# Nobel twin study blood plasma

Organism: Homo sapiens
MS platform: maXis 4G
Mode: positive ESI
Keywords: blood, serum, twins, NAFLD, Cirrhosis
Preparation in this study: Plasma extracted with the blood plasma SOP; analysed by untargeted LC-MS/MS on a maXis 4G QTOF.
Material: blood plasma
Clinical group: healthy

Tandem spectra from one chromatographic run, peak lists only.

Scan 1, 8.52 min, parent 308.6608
240.0990 100
124.9993 72
184.0728 34
241.1063 21
159.0532 20
196.9328 19
214.9394 18
299.6821 15
156.8932 15
174.9214 15
205.9847 15
256.0037 14
286.1300 14
220.9026 13
158.9957 13
208.9247 13
203.0166 12
256.1468 12
141.8919 12
175.0875 12
258.8642 12
104.1079 11
166.0572 11
187.0338 11
109.0817 11
137.1310 11
86.0981 11
199.9349 11

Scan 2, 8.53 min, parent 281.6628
240.0971 100
184.0699 77
118.9229 40
125.0000 38
221.1209 37
259.8977 33
109.1036 32
192.9121 32
135.1197 31
86.0939 29
180.9590 27
162.9440 25
86.1030 25
131.9682 23
247.2443 23
136.9301 22
201.1646 22
243.8825 21
265.2079 21
270.2917 21
223.1373 19
231.2149 18
242.1008 18
113.0592 18
231.9031 18
123.1201 17
188.8764 17
258.1418 17

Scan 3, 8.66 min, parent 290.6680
184.0732 100
237.9949 79
109.1007 74
118.9194 71
95.0812 65
268.2670 59
214.9385 56
274.0250 55
125.0004 54
123.1077 49
149.1313 49
214.9622 49
256.0259 49
272.9899 49
112.9956 48
242.9916 47
131.0348 46
260.0141 46
85.0912 44
178.0467 42
282.1716 42
110.1065 40
281.8055 38
102.0922 37
167.0411 37
138.9247 36
223.9971 34
224.0492 34

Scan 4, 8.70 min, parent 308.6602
256.0139 100
184.0741 88
231.9268 68
272.9942 48
109.1025 41
104.1077 38
95.0837 38
298.1558 36
240.1033 33
291.0109 32
251.9614 31
81.0707 31
154.9383 29
267.2557 27
274.0338 26
226.0220 24
299.1670 24
208.1096 22
131.9902 21
167.0294 21
185.9031 20
273.9982 20
214.9294 19
214.9676 19
268.0056 19
270.9653 19
180.9300 19
242.0095 19

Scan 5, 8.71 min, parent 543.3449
543.3457 100
487.2798 65
104.1065 57
341.3124 24
180.9555 9
488.2789 8
498.4856 8
162.9449 8
524.3729 7
146.9827 7
164.9896 7
514.3099 7
341.2365 6
507.4976 6
506.3670 5
198.9667 5
464.5199 5
86.0954 5
125.0035 5
513.8014 4
169.0882 4
390.7516 4
214.9421 4
283.0619 4
541.3445 4
374.3543 4
240.1052 3
520.7492 3

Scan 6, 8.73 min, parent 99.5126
97.0094 100
88.0050 53
98.0083 27
78.9997 20
89.0031 19
87.0052 9
76.0182 8
96.0093 7
97.0859 6
97.0324 5
84.9410 4

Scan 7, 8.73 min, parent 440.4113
440.4126 100
283.2640 34
405.3360 33
387.3269 28
406.3394 15
388.3297 15
277.2189 14
184.0732 11
340.3271 11
145.0994 10
404.2773 8
153.1264 7
98.9885 7
121.0686 7
284.2728 7
295.2320 7
151.1121 6
433.2826 6
128.1046 5
226.8781 5
231.0624 5
175.1106 5
180.9129 5
149.0992 5
159.1143 5
265.2179 5
278.2628 5
363.1652 5

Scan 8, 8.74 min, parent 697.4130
697.4157 100
184.0743 13
694.4725 4
287.1133 3
375.2198 3
271.1147 2
152.0601 2
185.0802 2
404.0370 2
488.4036 2
184.0522 2
195.1596 2
597.3119 2
275.9500 2
693.4685 2
121.0845 2
221.1458 2
466.2492 2
120.0821 2
303.1317 2
332.9779 2
501.1733 2
583.2573 2
342.0433 2
589.9745 2
392.9781 2
457.2419 2
179.0451 2

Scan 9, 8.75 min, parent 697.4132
697.4127 100
184.0733 18
124.9992 3
694.4700 3
403.1896 3
375.1690 2
359.1616 2
155.0314 2
246.0766 2
447.2155 2
199.0962 2
271.1496 2
118.0887 2
693.4568 2
139.0364 2
243.0795 2
585.2860 2
586.6881 2
161.0852 2
554.2336 2
331.1380 2
509.7640 2
520.3009 2
90.0639 2
474.2868 1
502.5020 1
199.0584 1
317.1642 1

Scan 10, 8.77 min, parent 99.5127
88.0038 100
97.0097 59
78.9993 35
98.0029 16
84.9446 11
79.0152 9
93.0008 8
87.0012 7
89.0010 4

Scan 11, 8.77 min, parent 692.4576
692.4635 100
147.0825 20
359.1685 12
125.0004 12
271.1152 12
277.2126 12
463.2061 11
89.0607 10
675.4313 10
344.2144 10
165.0920 9
141.0681 9
275.2281 9
304.9836 9
121.0684 8
133.0846 8
261.1481 8
280.2641 8
497.3131 8
647.9235 8
179.9816 8
314.0938 8
351.8167 8
550.3724 8
612.2131 8
117.0564 8
159.1240 8
214.0890 8

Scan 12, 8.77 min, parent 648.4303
648.4322 100
233.1918 45
277.2234 38
184.0726 28
646.2767 27
571.3106 16
603.4131 16
186.8960 15
177.1157 15
601.0575 13
272.1248 13
557.6931 12
549.1506 12
253.3089 12
563.6624 12
295.1130 11
579.6349 11
303.1381 11
581.2817 11
124.0105 11
384.7348 10
403.2117 10
145.1012 10
229.0678 10
250.1459 10
396.7711 10
551.2274 10
206.9077 10

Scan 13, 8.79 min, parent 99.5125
97.0100 100
88.0045 60
98.0068 20
88.0225 13
78.9991 11
79.9966 10
87.0039 10
83.9978 9
90.0048 7
82.0651 5
96.0085 5
79.9390 3

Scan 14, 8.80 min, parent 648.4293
648.4316 100
184.0696 30
277.2150 25
89.0610 24
470.3502 17
227.1349 16
109.0637 16
233.1953 16
211.1257 14
301.0041 14
179.1456 14
232.7979 14
646.3132 14
646.4097 13
172.0915 13
445.2859 13
603.4052 13
491.2925 12
121.0661 12
471.3402 12
148.0873 11
87.0437 11
221.9472 11
287.0003 11
447.2077 11
526.4975 10
615.2994 10
169.0891 10

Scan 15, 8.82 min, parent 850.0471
808.0045 100
809.0101 32
184.0734 14
245.9369 13
818.4426 11
129.0987 10
431.9435 10
850.0444 10
293.9764 9
847.0104 9
236.9565 8
583.9747 8
227.9265 7
207.9291 7
376.9166 6
799.7465 6
675.9764 6
247.9260 6
543.9725 6
167.9383 5
169.0950 5
334.8355 5
510.1853 5
175.9851 5
410.0054 5
480.7837 5
279.2539 5
656.6016 5

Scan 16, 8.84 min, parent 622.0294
622.0320 100
540.0074 13
455.9879 6
254.9252 6
477.9836 5
351.9616 4
225.9307 4
204.9734 4
245.9405 3
558.0052 3
472.3347 3
413.9826 3
476.0021 3
104.1088 3
207.9173 3
263.9847 3
393.8944 3
467.0225 3
610.2897 3
190.9774 3
229.9926 3
241.0395 3
243.9360 3
575.2128 3
598.9922 3
329.9575 2
619.4398 2
130.0101 2

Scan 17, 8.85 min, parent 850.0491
808.0007 100
809.0093 29
563.9590 13
850.0478 12
184.0714 12
245.9347 9
543.9634 7
635.9733 7
268.0015 6
675.9865 6
793.4336 5
231.1149 5
184.9720 5
411.8528 5
628.1857 5
536.1509 5
661.2989 5
196.0048 5
228.9113 5
735.7278 5
124.9990 5
803.5458 5
97.0695 4
246.9193 4
487.3312 4
695.9775 4
210.0905 4
438.8649 4

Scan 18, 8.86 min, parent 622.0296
622.0312 100
540.0084 12
245.9379 6
184.0747 5
331.9517 4
227.9268 4
125.0005 4
475.9883 4
379.7539 4
248.9216 3
263.9514 3
353.9707 3
362.2699 3
477.9852 3
455.9939 3
228.9082 3
329.9643 2
289.9451 2
496.7584 2
287.9424 2
477.0014 2
601.9853 2
558.0333 2
620.3906 2
104.1064 2
294.9412 2
311.9754 2
415.9891 2

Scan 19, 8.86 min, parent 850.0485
807.9952 100
809.0023 14
675.9842 14
846.2342 12
821.2764 11
175.9928 9
110.0727 9
184.0733 8
400.7167 8
245.9408 8
153.1081 7
850.0575 7
248.9160 7
232.1006 7
455.2490 7
153.0011 7
676.9869 6
787.2943 6
684.7238 6
86.0786 6
216.9554 6
466.3398 6
490.3544 6
262.2307 6
287.9511 6
755.6225 6
291.9395 6
813.0069 6

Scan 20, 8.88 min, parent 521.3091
521.3067 100
184.0737 95
104.1068 32
86.0977 8
124.9982 7
506.3558 4
375.2511 3
295.2241 3
199.0488 3
183.0650 3
223.1482 3
423.2131 2
475.3149 2
407.2875 2
258.1087 2
119.0869 2
80.9489 2
105.1105 2
107.0864 2
125.0943 2
411.9537 2
89.0585 2
250.7181 2
444.1914 2
463.2069 2
175.1497 2
425.1955 2
456.2192 2

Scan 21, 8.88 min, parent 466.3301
466.3358 100
447.3440 48
294.3164 38
463.3477 33
199.1328 30
449.3674 27
445.3231 25
184.0737 25
419.3463 24
253.1930 23
297.2579 23
319.2243 22
175.1458 21
426.2012 21
224.0604 18
314.2140 18
333.2806 18
146.0713 18
200.1636 18
312.3293 18
423.2324 17
97.1033 17
245.1608 17
310.1330 17
105.0699 17
107.0784 17
135.1220 16
170.0148 16

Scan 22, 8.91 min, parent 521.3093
521.3077 100
184.0737 83
104.1060 22
258.1152 7
125.0000 5
185.0771 5
497.7102 5
507.5085 5
503.2875 4
201.0645 4
447.1665 4
361.2379 4
111.1189 4
123.1161 4
519.2791 4
506.3640 4
309.1518 3
403.6993 3
166.0614 3
240.0990 3
407.2286 3
412.7747 3
409.1778 3
191.0141 3
275.9070 3
409.2337 3
422.3570 3
379.1194 3

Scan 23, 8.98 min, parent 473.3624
109.1009 100
409.3292 64
233.2228 53
437.3412 53
231.1423 50
253.1592 46
407.3483 43
194.9928 42
263.2462 42
371.2991 42
119.0864 41
403.2806 41
169.0972 40
209.1395 40
279.2317 40
277.2226 39
435.2059 39
149.0042 38
85.0255 37
211.0232 36
300.0518 36
432.2024 36
95.0824 35
163.1514 35
215.1824 35
284.9413 35
388.8705 35
135.9297 34

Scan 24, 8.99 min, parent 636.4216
184.0744 100
636.4281 78
594.2121 14
215.9794 13
418.0641 12
559.0693 12
564.3295 12
142.9618 12
152.9392 12
448.8681 12
339.4070 11
525.1731 11
634.3951 11
429.2469 11
432.2060 11
81.0713 10
488.7575 10
185.0736 10
243.2146 10
243.9970 10
251.2092 10
282.0114 10
398.6723 10
215.0525 9
532.9821 9
544.7089 9
619.4301 9
241.9644 9

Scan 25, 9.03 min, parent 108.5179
87.0051 100
96.0094 64
97.0105 54
88.0063 51
105.0139 42
98.0083 35
77.9992 27
106.0118 24
95.9668 20
104.0147 19
86.0075 19
95.0099 19

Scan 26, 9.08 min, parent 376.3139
376.3156 100
123.1158 20
368.3579 16
202.1051 16
81.0719 15
326.2563 14
102.0903 13
356.2776 13
184.1685 13
343.2677 13
260.1501 13
226.8908 12
133.9324 12
249.1176 12
289.2864 12
349.2832 12
149.0973 11
234.1804 11
367.1787 11
212.0707 11
223.9210 11
373.8714 11
77.0231 10
311.2919 10
236.8739 10
308.1490 10
341.2199 9
302.2086 9

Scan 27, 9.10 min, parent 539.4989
536.4122 100
537.4081 70
184.0736 64
104.1091 54
507.5016 20
362.0154 17
197.0274 14
362.7585 14
500.9569 14
337.1623 13
355.3244 12
498.4396 12
105.1044 12
186.9862 12
225.9667 12
273.1796 12
523.7842 12
451.0753 11
135.9792 11
281.8051 11
521.2709 11
215.0165 10
250.0328 10
400.9813 10
287.2321 10
406.9979 10
469.6830 10
498.7567 10

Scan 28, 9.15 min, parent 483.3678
483.3646 100
465.3604 39
429.3269 30
133.1011 25
111.0802 24
401.3397 22
281.2419 22
119.0905 21
343.0894 20
414.3462 19
447.3405 19
262.1671 18
305.2563 17
356.2695 17
205.0190 17
431.3458 16
291.2652 16
177.9455 16
309.2212 16
311.2619 15
153.1300 15
345.2427 15
421.6726 15
313.3030 15
315.1963 15
371.2647 15
432.3576 15
209.2271 14

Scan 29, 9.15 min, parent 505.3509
505.3524 100
123.0793 19
281.1877 18
425.2701 18
428.8486 16
374.7708 16
363.2812 15
79.0558 15
502.8311 15
251.1807 14
331.7395 14
171.1157 14
260.8863 13
502.3614 13
457.2368 13
472.7588 13
86.0961 13
198.0510 13
231.0991 13
379.6892 12
401.1284 12
472.3845 12
478.6981 12
157.0916 12
241.9142 12
257.1570 12
341.7209 12
291.2226 11

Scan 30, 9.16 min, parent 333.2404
333.2387 100
326.2819 15
184.0754 12
263.1635 10
271.1949 10
292.9039 10
288.1220 9
102.0909 9
258.8648 9
95.0696 9
290.1113 8
331.2647 8
287.8471 8
180.0931 7
209.1543 7
266.0043 7
163.1472 7
293.9330 7
317.2773 7
225.1210 7
274.1523 7
314.0142 7
97.0389 7
138.9045 7
317.2131 7
331.1501 7
174.9486 7
309.8773 7

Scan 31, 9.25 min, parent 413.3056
413.3081 100
395.3007 17
277.2201 16
367.3011 8
183.0605 7
392.3257 6
175.1094 6
209.1578 6
135.1208 6
163.1488 5
283.1971 5
195.1419 5
338.1942 5
149.1313 4
359.3015 4
91.9619 4
346.6594 4
164.1196 4
223.1024 4
131.9603 4
187.1035 4
95.0810 3
226.1326 3
345.1392 3
355.2468 3
139.1136 3
149.0950 3
262.2430 3

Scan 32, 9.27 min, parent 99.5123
88.0045 100
97.0093 80
98.0070 18
78.9992 18
87.0055 15
96.0087 13
84.9945 10
83.9968 10
89.0022 9
79.9964 8
97.1021 3

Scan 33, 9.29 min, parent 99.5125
97.0093 100
88.0044 47
98.0087 25
87.0039 21
89.0028 14
79.0001 11
83.9984 10
79.9956 5
95.8989 4
96.0086 4
80.9719 3
86.9413 3

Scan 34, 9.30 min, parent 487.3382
487.3431 100
467.3763 39
485.3149 24
431.3519 18
471.3585 18
468.3797 14
450.3653 12
119.0865 12
179.1469 11
279.2381 11
357.2879 11
413.3423 11
288.2586 10
303.2339 10
169.1060 9
182.1229 9
273.2558 9
468.8759 9
101.0493 9
211.0937 9
363.2493 9
135.1275 9
327.2322 9
449.3684 8
264.0119 8
367.3387 8
197.1417 8
203.0400 8

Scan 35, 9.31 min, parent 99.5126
97.0098 100
88.0061 26
98.0078 22
78.9999 20
89.0011 11
96.0096 8
87.0050 4
83.9413 3
79.9979 3
92.9488 2

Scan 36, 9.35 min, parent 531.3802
380.2836 100
393.3175 78
219.1392 75
469.2358 74
212.0305 69
225.0895 69
457.2073 69
485.1552 63
187.0083 62
482.5342 62
343.2665 60
391.1037 58
433.3678 55
125.0942 54
147.1152 54
307.1458 54
325.1778 54
405.0893 54
493.3902 54
496.3510 54
192.9184 52
365.0604 52
383.2323 52
195.1449 51
209.9282 51
316.1737 51
372.8376 51
385.7784 51

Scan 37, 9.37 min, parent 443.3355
443.3362 100
377.3391 13
429.3484 12
227.1366 12
441.2003 8
285.1962 8
401.3338 8
139.0039 7
184.0802 7
265.2251 7
161.1051 7
349.0881 7
85.0660 6
193.0893 6
200.1054 6
408.2152 6
433.2418 6
196.0565 6
409.2101 6
187.1451 6
305.2567 6
425.3209 6
107.0861 6
137.0573 6
245.1906 6
315.2280 6
441.3030 6
149.0454 5

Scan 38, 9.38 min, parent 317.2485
317.2531 100
267.2130 39
145.1016 34
285.2239 33
183.1137 32
159.1170 32
197.1360 31
119.0849 30
187.1491 26
268.2159 25
161.1307 24
131.0867 24
105.0675 23
91.0537 22
149.0939 22
81.0680 21
173.1287 21
201.1618 21
175.1125 20
121.1004 19
83.0525 19
79.0551 18
85.0635 17
257.2227 17
95.0842 17
129.0755 17
93.0640 16
286.2262 15

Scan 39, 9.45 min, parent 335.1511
335.1480 100
189.0073 91
225.0448 86
243.0527 54
279.0975 48
174.9897 48
333.1495 40
157.0139 37
226.0461 37
199.0029 34
140.9865 32
156.9793 32
227.0546 29
177.0221 29
263.0614 26
170.9961 24
188.9841 23
148.9892 23
97.0185 22
181.0516 22
172.9901 21
179.0135 21
207.0637 21
191.0041 20
201.0053 20
211.0300 20
186.9727 20
209.0091 19

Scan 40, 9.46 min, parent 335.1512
335.1519 100
225.0413 84
189.0072 84
170.9950 80
281.1056 57
227.0561 57
279.0883 56
185.0092 53
203.0204 53
243.0541 48
153.9900 42
213.0387 37
201.0013 36
182.9944 32
176.9821 32
174.9922 28
197.0130 28
193.0307 27
153.0261 27
156.9950 26
187.0042 26
199.0325 24
215.0210 24
333.1566 24
157.0112 23
163.9927 23
132.9960 23
168.9761 23

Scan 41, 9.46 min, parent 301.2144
301.2111 100
253.0553 17
244.1398 12
260.1534 12
267.2114 12
280.9334 11
261.1604 10
133.1012 10
158.9937 10
288.0713 10
129.0663 9
160.0068 9
117.9598 9
165.0930 9
211.0739 9
215.0988 9
131.0880 9
204.1423 9
299.2562 9
153.9928 9
209.1187 9
220.8711 9
166.9785 8
205.0086 8
219.2106 8
86.0972 7
261.8790 7
283.1418 7

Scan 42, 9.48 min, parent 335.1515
189.0065 100
174.9888 80
333.1532 79
140.9819 77
185.0132 62
169.0158 52
225.0416 51
227.0410 51
335.1524 49
139.0027 49
167.0386 49
184.9837 46
198.9996 46
191.0015 46
243.0496 39
186.9918 38
167.0018 35
157.0142 33
223.0247 31
203.0199 28
153.9917 26
156.9947 26
209.0179 25
215.0039 25
168.9896 25
213.0052 25
193.0203 23
280.1026 22

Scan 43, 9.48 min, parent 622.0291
622.0302 100
475.9925 12
540.0082 8
413.9790 7
477.9876 5
289.9474 5
245.9382 4
287.9486 4
227.9279 4
391.9872 3
243.9436 3
351.9572 3
333.9433 3
415.9817 3
244.9194 3
336.9542 3
206.9686 3
246.9251 3
558.0181 3
226.9175 2
271.9372 2
620.4162 2
395.2066 2
538.1729 2
311.9500 2
371.7604 2
239.0751 2
393.9749 2

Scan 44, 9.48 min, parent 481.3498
481.3528 100
339.2520 14
479.3371 13
340.2553 10
423.3504 8
465.3511 8
337.2339 7
143.0695 5
429.3329 5
121.1073 5
247.1327 4
405.3420 4
257.2268 4
241.1555 4
199.1087 4
197.0798 4
176.9784 4
267.2023 4
463.3378 4
307.2428 4
191.0013 3
189.0001 3
255.0618 3
450.1917 3
335.1479 3
199.0848 3
221.1557 3
265.9254 3

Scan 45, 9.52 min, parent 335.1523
335.1478 100
333.1519 36
140.9849 36
164.9950 33
169.0154 32
237.0311 28
239.0601 28
223.0279 28
189.0063 26
199.0090 25
182.9973 24
122.9728 23
167.0134 23
201.0075 22
318.1810 22
182.9704 21
269.0963 21
125.0163 21
209.0831 21
217.0374 20
191.0328 19
153.0217 18
203.0218 18
158.9878 17
233.0762 17
239.0362 17
257.9028 17
167.0289 16

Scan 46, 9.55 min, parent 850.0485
808.0016 100
184.0755 47
809.0063 27
850.0364 14
675.9718 12
228.8931 11
185.0760 11
155.9806 10
451.9535 10
431.9420 9
358.9310 9
466.1302 8
836.5750 7
563.9603 6
270.0119 6
299.9309 6
809.9944 6
726.9232 6
425.3377 5
592.1785 5
411.0813 5
183.9499 5
237.9693 5
275.1006 5
543.9777 5
366.9819 5
423.2784 5
460.9542 5

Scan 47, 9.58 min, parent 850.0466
807.9984 100
184.0739 35
809.0078 25
850.0527 25
563.9655 10
675.9652 6
273.0370 6
846.5566 6
245.9401 6
299.9297 6
244.9255 5
543.9551 5
847.5125 5
166.9614 5
431.9524 5
210.9167 5
411.0211 5
227.9305 5
303.2461 5
373.1472 4
184.1854 4
287.1180 4
307.2064 4
197.0648 4
319.9334 4
504.2713 4
180.9770 4
670.5675 4

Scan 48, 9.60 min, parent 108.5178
96.0115 100
106.0161 71
87.0043 63
88.0036 61
78.9997 55
98.0127 39
97.0100 34
101.0212 18
96.1251 16

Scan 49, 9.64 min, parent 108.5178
97.0103 100
98.0138 94
87.0046 66
96.0095 61
86.0074 33
99.0114 27
106.0169 23
78.0006 22
82.9952 21
107.0120 20
97.0707 18
89.0009 18
85.0046 11

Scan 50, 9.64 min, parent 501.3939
501.3983 100
465.3706 13
121.1032 12
95.0863 11
107.0852 9
291.2320 9
279.2291 8
483.3832 8
484.3853 7
429.0922 6
183.1178 6
251.1971 6
163.1461 5
231.2111 5
159.1121 5
367.2758 5
449.3651 5
275.2065 5
339.2726 5
357.2829 5
263.2005 5
122.1059 4
381.2824 4
136.0847 4
163.1177 4
193.2053 4
249.1834 4
259.1666 4

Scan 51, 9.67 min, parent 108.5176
97.0100 100
87.0028 76
96.0105 39
106.0155 31
88.0051 28
89.0071 21
78.0008 19
95.0122 19
77.9442 18
98.0074 18
80.0618 17
107.0146 12
